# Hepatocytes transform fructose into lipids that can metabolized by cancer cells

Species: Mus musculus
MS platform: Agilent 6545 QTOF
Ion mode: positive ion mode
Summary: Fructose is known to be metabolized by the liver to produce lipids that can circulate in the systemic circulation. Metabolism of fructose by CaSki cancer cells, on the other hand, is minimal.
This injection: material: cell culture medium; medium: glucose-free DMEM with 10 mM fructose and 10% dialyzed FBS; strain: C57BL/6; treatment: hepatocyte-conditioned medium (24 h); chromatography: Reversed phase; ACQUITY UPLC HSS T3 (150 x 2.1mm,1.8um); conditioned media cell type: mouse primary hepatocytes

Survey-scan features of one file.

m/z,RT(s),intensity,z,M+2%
284.3,219,5.3e2,-,-
226.3,220,3.2e2,-,-
716.4,220,2.8e2,-,-
214.2,221,5.5e2,-,-
214.9,223,3.6e2,-,-
804.5,225,3.3e2,-,-
588.8,226,4.0e2,-,-
362.3,226,4.9e2,-,-
283.3,229,3.2e2,-,-
1254.7,229,3.2e2,-,-
616.5,229,2.8e2,-,-
214.9,229,3.4e2,-,-
764.8,229,3.2e2,-,-
848.5,229,2.6e2,-,-
412.9,230,3.5e2,-,-
562.4,230,3.2e2,-,-
467.4,231,3.7e2,-,-
617.4,232,3.2e2,-,-
1342.7,232,3.1e2,-,-
286.3,233,3.5e2,-,-
1452.7,235,2.7e2,-,-
401.3,237,3.6e2,-,-
380.3,238,3.2e2,-,-
804.5,238,2.5e2,-,-
588.8,239,3.9e2,-,-
521.3,239,5.3e2,-,-
1474.7,240,4.7e2,-,-
502.4,241,3.2e2,-,-
1518.6,241,2.6e2,-,-
848.5,242,3.1e2,-,-
214.9,243,3.2e2,-,-
990.7,244,3.0e2,-,-
422.4,244,3.7e2,-,-
447.2,245,3.5e2,-,-
548.3,245,3.1e2,-,-
534.3,245,3.2e2,-,-
283.3,248,4.3e2,-,-
440.4,248,2.5e2,-,-
716.4,249,2.2e2,-,-
298.3,250,4.0e2,-,-
898.6,250,3.0e2,-,-
848.5,250,3.7e2,-,-
804.5,251,3.8e2,-,-
214.9,252,3.0e2,-,-
854.6,253,4.3e2,-,-
990.7,254,3.4e2,-,-
764.8,256,2.8e2,-,-
678.5,256,2.7e2,-,-
1342.7,256,3.5e2,-,-
284.3,258,5.1e2,-,-
760.5,262,4.1e2,-,-
459.5,265,5.8e2,-,-
688.5,265,3.8e2,-,-
1342.7,266,3.4e2,-,-
290.2,267,3.1e2,-,-
528.4,268,3.7e2,-,-
595.4,268,3.0e2,-,-
990.7,270,3.4e2,-,-
257.3,270,3.4e2,-,-
1166.7,272,3.1e2,-,-
286.3,273,2.8e2,-,-
679.5,274,5.1e2,-,-
250.1,274,3.3e2,-,-
214.9,274,3.2e2,-,-
610.8,274,3.0e2,-,-
655.3,274,5.3e2,-,-
579.3,275,2.6e2,-,-
383.1,275,3.3e2,-,-
573.4,275,3.1e2,-,-
1496.6,276,2.9e2,-,-
484.4,278,3.0e2,-,-
529.4,281,2.4e2,-,-
279.3,281,4.3e2,-,-
1276.7,282,3.4e2,-,-
513.4,282,3.2e2,-,-
402.4,283,4.6e2,-,-
672.4,283,2.7e2,-,-
704.9,284,3.1e2,-,-
616.5,284,2.5e2,-,-
563.6,285,3.7e2,-,-
1166.7,285,3.2e2,-,-
996.6,286,3.0e2,-,-
547.4,289,5.3e2,-,-
952.6,289,4.5e2,1,-
469.4,289,4.3e2,-,-
786.8,289,3.1e2,-,-
501.4,289,3.7e2,-,-
616.5,289,2.7e2,-,-
498.3,291,4.4e2,-,-
1166.7,291,3.7e2,-,-
908.6,292,4.3e2,-,-
333.0,293,3.5e2,-,-
1342.7,294,3.2e2,-,-
412.9,296,4.6e2,-,-
786.8,296,3.1e2,-,-
462.8,296,3.0e2,-,-
434.8,297,4.0e2,-,-
744.5,297,2.3e2,-,-
281.3,298,3.6e2,-,-
284.3,298,4.0e2,-,-
